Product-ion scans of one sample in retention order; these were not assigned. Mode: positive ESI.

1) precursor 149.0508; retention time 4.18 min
peak_mz = [105.033,124.078,105.002,95.047,91.052,77.037,132.003]
rel_int = [999,126,97,82,70,65,50]

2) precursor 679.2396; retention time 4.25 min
peak_mz = [365.139,337.105,366.137,338.098,331.964,285.073,498.120,365.048,539.309,339.103,637.564,580.929]
rel_int = [999,519,174,70,30,28,25,24,23,23,23,21]

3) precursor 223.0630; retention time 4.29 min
peak_mz = [223.064,209.010,197.013,144.056,207.041,189.234,192.999,121.062,128.986,159.108,172.954,199.989,192.000,141.029,105.044,163.076,205.124,180.981,177.958,189.031,189.055,178.951]
rel_int = [999,512,367,307,307,282,239,222,222,222,222,222,213,205,196,196,196,179,171,171,145,137]

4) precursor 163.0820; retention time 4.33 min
peak_mz = [105.032,138.985,144.065,139.973,77.037,98.988]
rel_int = [999,119,119,103,90,82]

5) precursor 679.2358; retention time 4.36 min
peak_mz = [365.135,337.104,366.141,338.102,339.126,367.139,365.041,332.809,519.933,336.405,524.667,379.291,613.365]
rel_int = [999,508,279,69,31,28,27,24,23,22,22,21,20]

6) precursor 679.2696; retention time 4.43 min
peak_mz = [365.135,337.103,366.140,338.111,367.142,337.048,365.084,267.866,526.890,567.914,214.966,191.068,286.111,365.829,164.932,586.892,657.024]
rel_int = [999,469,221,63,55,47,45,34,30,26,25,24,24,24,21,21,20]

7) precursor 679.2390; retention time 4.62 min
peak_mz = [365.135,337.105,366.136,338.104,367.137,347.019,516.829,364.828,531.964,432.521,619.473,339.097,105.030,243.099,587.487,618.434,365.196,570.967]
rel_int = [999,540,199,135,30,28,27,26,25,24,24,24,23,22,22,21,21,21]

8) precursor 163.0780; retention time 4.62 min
peak_mz = [163.074,105.032,148.984,151.072,129.060]
rel_int = [999,409,138,81,73]

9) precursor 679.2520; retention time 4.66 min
peak_mz = [365.134,337.105,366.137,338.109,429.197,420.123,634.034,339.107,661.377,83.049,597.974,160.131,327.054,649.297,118.923,509.290,668.108,171.119,337.287,676.942,287.971,365.225]
rel_int = [999,534,302,92,44,42,32,30,29,28,28,27,27,27,25,24,24,23,23,23,21,20]

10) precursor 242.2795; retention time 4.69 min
peak_mz = [105.030,220.145,182.963,139.107,113.133,201.089,175.076,218.755,219.248,160.087,194.954,215.060,216.891]
rel_int = [999,912,869,760,630,608,565,543,543,456,456,391,369]

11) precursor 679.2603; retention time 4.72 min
peak_mz = [365.135,337.106,366.140,338.104,365.095,314.657,510.044,427.008,382.033,503.564,529.881]
rel_int = [999,443,169,57,55,26,25,24,21,21,20]

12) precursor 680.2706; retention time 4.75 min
peak_mz = [365.136,337.104,366.141,338.109,367.146,366.108,339.110,650.060,337.029]
rel_int = [999,551,166,98,53,40,31,24,22]

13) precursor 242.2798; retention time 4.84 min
peak_mz = [197.015,230.073,169.061,165.081,195.961,179.062,204.093,208.060,218.945,179.003,196.969,178.944,177.983]
rel_int = [999,641,552,522,507,477,417,373,373,268,268,253,239]

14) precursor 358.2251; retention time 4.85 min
peak_mz = [358.227,163.076,149.058,181.062,106.035,314.866,316.849,173.012,310.887,121.061,326.151,314.370,328.172,224.938,195.015,222.907,151.001,162.055,233.913,342.192,350.939,356.287]
rel_int = [999,773,126,116,83,83,81,78,65,63,63,60,60,58,55,55,53,53,53,53,53,50]

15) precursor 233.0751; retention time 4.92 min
peak_mz = [233.076,179.005,117.993,223.133,203.064,215.022,196.946,190.935,214.904,169.943,229.110,209.068,163.068,217.107,105.036]
rel_int = [999,120,50,50,48,48,44,41,38,35,35,34,32,32,28]

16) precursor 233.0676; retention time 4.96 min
peak_mz = [105.030,200.976,209.058,133.049,175.072,163.201,214.049,181.017,154.941,231.239,109.096,215.025,120.955,217.127]
rel_int = [999,492,479,422,408,380,366,352,324,310,296,296,267,239]

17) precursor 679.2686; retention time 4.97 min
peak_mz = [365.136,337.103,366.138,338.109,339.106,337.061,367.135,337.239,199.063,635.830,519.559,365.050,475.322,142.072,306.862,385.026,397.030,354.079,255.008,283.066,638.823]
rel_int = [999,908,390,217,69,43,41,33,29,29,28,27,27,24,24,24,24,23,22,22,21]

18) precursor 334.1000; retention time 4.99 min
peak_mz = [149.059,105.034,334.101,150.061,309.880,111.054,268.893,140.080,274.886,227.210,95.048,236.114,300.059,267.050,287.082,262.890]
rel_int = [999,109,80,44,35,33,29,28,28,25,23,23,23,22,21,21]

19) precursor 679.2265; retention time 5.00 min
peak_mz = [365.135,337.105,366.139,338.109,365.093,365.066,181.029,608.530,338.039,368.011,313.833,309.044,627.083,376.846,537.351,367.111,637.539,426.913,475.066,477.040,544.167,334.966]
rel_int = [999,460,233,84,56,40,34,32,30,30,29,26,25,24,24,24,24,23,23,23,23,22]

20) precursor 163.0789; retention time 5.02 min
peak_mz = [163.075,105.033,128.031,139.055,145.012,157.964]
rel_int = [999,564,102,85,49,44]

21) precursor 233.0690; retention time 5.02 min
peak_mz = [105.032,179.000,215.024,218.068,171.086,160.987,190.956,197.007,209.058,138.999,217.022,170.913,207.050,172.960,168.922,213.983,116.966,187.141]
rel_int = [999,984,825,507,463,434,434,376,362,347,347,333,333,318,289,261,246,246]

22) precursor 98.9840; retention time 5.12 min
peak_mz = [98.983,96.012,90.945]
rel_int = [999,259,48]

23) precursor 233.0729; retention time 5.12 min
peak_mz = [179.004,218.069,216.032,105.033,176.102,209.068,106.032,215.026,84.051,197.010,211.938,160.004,96.917]
rel_int = [999,420,374,329,306,295,272,272,261,261,250,227,204]

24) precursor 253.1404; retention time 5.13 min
peak_mz = [253.138,223.060,181.083,166.002,204.011,78.030,187.033,214.249,123.032,211.941,210.898,234.883,105.032,187.921]
rel_int = [999,131,104,83,72,65,59,59,54,52,50,50,47,41]

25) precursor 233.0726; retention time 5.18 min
peak_mz = [209.064,84.960,192.051,106.040,156.073,218.064,221.074,229.921,188.065,105.042,186.938,215.017,192.961,130.061,197.012]
rel_int = [999,470,455,426,426,411,411,382,367,352,352,308,294,279,279]

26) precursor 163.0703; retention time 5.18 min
peak_mz = [105.032,131.893,151.060]
rel_int = [999,152,134]

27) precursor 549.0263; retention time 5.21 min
peak_mz = [337.104,338.091,233.073,469.050,416.051,410.972,286.072,77.037,374.133,279.970,526.990,339.052,115.957,234.913,334.089,365.036,195.076,212.904,447.535,453.033,457.273,407.040]
rel_int = [999,225,174,165,123,111,96,90,90,87,87,84,81,81,81,75,69,69,69,69,69,66]

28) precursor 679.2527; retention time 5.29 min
peak_mz = [365.135,337.102,366.138,338.109,367.148,589.103]
rel_int = [999,497,204,77,49,20]

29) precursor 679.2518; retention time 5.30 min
peak_mz = [365.135,337.104,366.139,367.136,338.104,365.086,608.850]
rel_int = [999,395,171,59,37,24,24]

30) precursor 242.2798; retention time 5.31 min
peak_mz = [242.283,84.087,136.929,213.982,85.092,124.036,230.930,109.096,223.186,169.012]
rel_int = [999,29,29,29,26,25,22,20,20,17]

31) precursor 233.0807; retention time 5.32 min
peak_mz = [233.077,105.031,209.068,209.961,162.128,115.005,215.151,210.074,160.990,216.116,228.935,191.039,189.016,214.972,136.929,154.940,215.026,217.163,181.086,211.938]
rel_int = [999,228,151,116,69,58,58,54,52,50,50,49,43,43,41,41,41,41,32,32]

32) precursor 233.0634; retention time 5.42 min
peak_mz = [105.031,215.014,197.008,149.056,211.994,215.050,215.107,198.009,193.006,103.005,227.960,167.920,213.080,106.036,149.931]
rel_int = [999,847,636,500,500,469,469,424,394,363,363,333,288,273,242]

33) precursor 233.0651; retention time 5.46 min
peak_mz = [105.032,215.020,200.052,81.068,204.045,226.015,209.055,211.966,107.083,135.114,207.053]
rel_int = [999,443,314,258,234,234,217,193,177,161,129]

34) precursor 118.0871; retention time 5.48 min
peak_mz = [118.085,91.052,108.003]
rel_int = [999,60,54]

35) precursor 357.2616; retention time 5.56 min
peak_mz = [357.262,163.072,105.032,290.860,355.277,159.997,263.074,315.935,354.860,219.015,163.043,174.881,222.150,81.070,293.899,334.902,85.065,314.858,117.995,318.904,292.883]
rel_int = [999,212,90,54,53,45,42,41,39,38,35,33,32,30,30,29,27,27,26,26,24]

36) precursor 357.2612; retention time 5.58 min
peak_mz = [357.261,355.280,192.060,252.925,223.058,209.941,326.885,163.067,278.868,321.212,355.376,355.230]
rel_int = [999,205,92,85,64,54,54,47,45,42,40,38]

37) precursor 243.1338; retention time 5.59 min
peak_mz = [243.131,85.100,105.034,235.088,177.981,231.124,211.016,236.943,241.101,168.035,241.149,179.092]
rel_int = [999,277,146,138,108,88,85,85,85,73,73,61]

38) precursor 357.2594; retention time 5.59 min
peak_mz = [357.261,163.076,355.285,340.287,320.022,76.037,277.086,316.904,160.996,228.042,79.086,315.200,332.072,164.961,290.882,297.043,253.187,296.849,234.049,300.871,331.092,203.040]
rel_int = [999,200,115,66,63,59,56,56,51,46,44,44,42,41,41,41,37,37,36,36,36,34]

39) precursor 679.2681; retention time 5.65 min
peak_mz = [365.135,337.103,366.139,338.108,367.142,335.880,391.079,521.030,337.028,400.699,675.441,269.102]
rel_int = [999,566,166,97,54,29,27,27,26,25,22,21]

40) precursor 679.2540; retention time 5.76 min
peak_mz = [365.136,337.107,366.141,338.107,149.059,485.093,481.223,637.392,600.026,172.938,136.923,465.561,243.099,350.137,202.129,492.926]
rel_int = [999,371,269,93,37,31,29,29,25,25,23,22,21,21,20,20]

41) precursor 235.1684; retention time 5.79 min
peak_mz = [235.167,179.102,105.034,194.103,132.960,195.912,190.959,212.959,211.943,229.932,154.938,203.942,188.919]
rel_int = [999,219,93,66,62,55,53,53,51,49,44,42,40]

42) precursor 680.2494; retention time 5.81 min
peak_mz = [365.134,337.105,366.137,338.108,339.109,337.035,425.423,639.091,201.997,253.225,367.135,517.088,605.660,351.303,163.077,297.177,598.934,274.892,348.836,413.161,424.969,535.997]
rel_int = [999,705,338,224,42,34,31,27,26,26,26,25,24,23,22,22,22,21,21,21,21,21]

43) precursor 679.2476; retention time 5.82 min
peak_mz = [365.134,337.104,366.137,338.107,365.042,367.144,649.823,615.965,578.339,339.112,138.090,137.001,295.082,579.017,374.677]
rel_int = [999,567,207,183,39,37,29,29,25,24,23,22,22,21,20]

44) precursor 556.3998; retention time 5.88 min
peak_mz = [242.284,337.110,243.291,489.503,242.253,105.033,207.058,480.781,299.085,142.949,242.990,454.515,452.060,313.273,326.199,496.791,324.102,350.235,514.071,95.011,508.961,553.409]
rel_int = [999,149,102,102,89,85,75,75,72,70,70,70,67,65,65,62,57,57,57,55,55,55]

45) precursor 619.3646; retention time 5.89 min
peak_mz = [619.369,296.886,298.853,558.053,349.003,242.262,238.879,291.236,371.026,601.201,174.884,243.057,451.054,558.013,186.963,393.978,254.929,412.960,518.758,290.864,406.865,484.939]
rel_int = [999,125,112,112,105,102,96,92,92,92,89,89,89,89,86,86,82,82,82,79,79,79]

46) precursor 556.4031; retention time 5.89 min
peak_mz = [242.283,337.111,149.059,474.764,236.018,243.285,87.042,514.026,240.101,260.857,329.352,470.060,452.044,477.993,497.497,242.255,84.961,248.875,117.090,341.236,215.064,286.937]
rel_int = [999,256,156,133,120,120,100,96,93,93,93,93,90,90,90,86,83,76,73,73,70,70]

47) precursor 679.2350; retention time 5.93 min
peak_mz = [365.136,337.104,366.140,338.104,335.096,358.006,245.014,508.806,639.775,467.653,550.799,659.034,549.464,365.027,641.404,322.870,371.064,389.263,568.072,582.745,337.002,340.180]
rel_int = [999,623,303,102,40,35,28,26,26,26,26,26,25,24,24,22,22,21,21,21,20,20]

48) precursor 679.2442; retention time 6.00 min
peak_mz = [365.136,337.102,366.138,365.092,338.102,662.693,476.749,365.053,267.854,337.229,644.182,337.026,546.400,483.814,217.042,339.111,621.047]
rel_int = [999,542,249,84,57,37,36,33,27,27,27,25,25,24,22,22,21]

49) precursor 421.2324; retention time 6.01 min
peak_mz = [421.238,419.179,321.144,267.056,221.053,146.984,342.270,325.915,338.944,152.996,121.066,290.867,398.869,419.126,175.112,295.020,293.111,296.927,283.099,313.180,323.143,330.894]
rel_int = [999,436,165,114,106,95,93,77,77,75,72,72,70,67,65,62,54,54,52,52,52,52]

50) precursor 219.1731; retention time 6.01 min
peak_mz = [219.176,105.033,204.061,197.012,172.956,212.987,107.059,215.018,90.974,154.941,203.139,162.136]
rel_int = [999,156,109,105,84,84,63,63,61,51,51,47]

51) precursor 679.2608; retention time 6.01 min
peak_mz = [365.135,337.105,366.139,338.113,367.149,366.106,406.859,284.198,337.057]
rel_int = [999,425,318,89,48,33,24,21,21]

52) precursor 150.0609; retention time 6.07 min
peak_mz = [105.033,150.062,78.041,106.036]
rel_int = [999,645,156,104]

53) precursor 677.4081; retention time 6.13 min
peak_mz = [365.138,337.104,677.408,366.139,338.112,164.921,631.409,563.148,315.143,365.067,675.442,149.057,284.892,171.004,590.719,89.057,229.203,262.900,339.112,674.684,254.847,670.267]
rel_int = [999,673,271,226,103,59,57,41,34,33,32,31,31,28,28,27,27,27,26,25,24,24]

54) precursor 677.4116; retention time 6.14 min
peak_mz = [365.136,337.106,677.404,366.138,338.114,339.112,89.057,330.795,365.081,353.658,365.022,326.295,286.980,361.228,417.034,149.055,614.808,164.938,426.875,457.044,493.859,510.913]
rel_int = [999,393,380,183,54,49,37,37,36,35,34,32,29,28,27,24,23,22,22,21,21,21]

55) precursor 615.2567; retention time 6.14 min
peak_mz = [337.103,338.109,301.140,557.340,304.272,507.761,339.073,397.033,287.947,575.145,610.599,136.931,489.867,581.891,584.910,445.969,514.901,294.854,455.022,131.065,255.989,301.100]
rel_int = [999,293,103,52,49,49,44,42,39,39,39,38,38,38,38,36,36,35,35,33,33,33]

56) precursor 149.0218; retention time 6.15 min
peak_mz = [149.021,105.033,121.027,126.910,95.048]
rel_int = [999,925,216,102,94]

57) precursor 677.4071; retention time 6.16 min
peak_mz = [365.137,337.106,677.412,366.137,338.107,163.077,631.417,479.081,363.859,448.837,535.288,283.155,393.988,600.698,672.426,367.146,466.826,333.190,347.037,492.993,573.367,366.242]
rel_int = [999,435,263,106,101,64,49,40,35,33,30,29,27,27,27,26,26,25,24,24,24,23]

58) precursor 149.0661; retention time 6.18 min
peak_mz = [105.033]
rel_int = [999]

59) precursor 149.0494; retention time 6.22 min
peak_mz = [105.032,126.970]
rel_int = [999,101]

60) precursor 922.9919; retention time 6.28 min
peak_mz = [789.990,677.980,321.930,790.993,565.949,433.943,247.939,453.949,657.974,250.913,341.937,545.964,338.114,339.935,279.943,229.921,232.926,899.019,431.941,281.997,135.075,248.921]
rel_int = [999,617,352,245,242,230,216,186,175,166,157,157,149,128,125,108,105,105,99,96,93,93]

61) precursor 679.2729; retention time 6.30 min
peak_mz = [365.137,337.100,366.138,338.109,677.396,367.144,142.951,386.837,389.032,133.084,204.134,149.059,365.036,328.184,309.018,204.090,512.495,638.922,227.175,322.853,339.086,509.200]
rel_int = [999,380,213,128,75,75,52,39,36,32,30,29,29,28,26,24,23,23,22,22,22,22]

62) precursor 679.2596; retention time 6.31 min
peak_mz = [365.135,337.103,366.138,338.106,677.421,367.149,366.094,160.988,369.122,243.086,663.476]
rel_int = [999,473,245,96,61,53,44,25,22,21,21]

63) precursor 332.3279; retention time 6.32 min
peak_mz = [149.058,332.333,105.030,91.055,91.036,253.980,256.890,92.058,240.273,160.992,330.334,284.955,268.890,329.699,324.805,188.925]
rel_int = [999,425,152,69,61,56,52,47,44,39,39,37,34,34,32,27]

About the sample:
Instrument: maXis
Run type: blank
Dataset: Danone fermentation study
Accession: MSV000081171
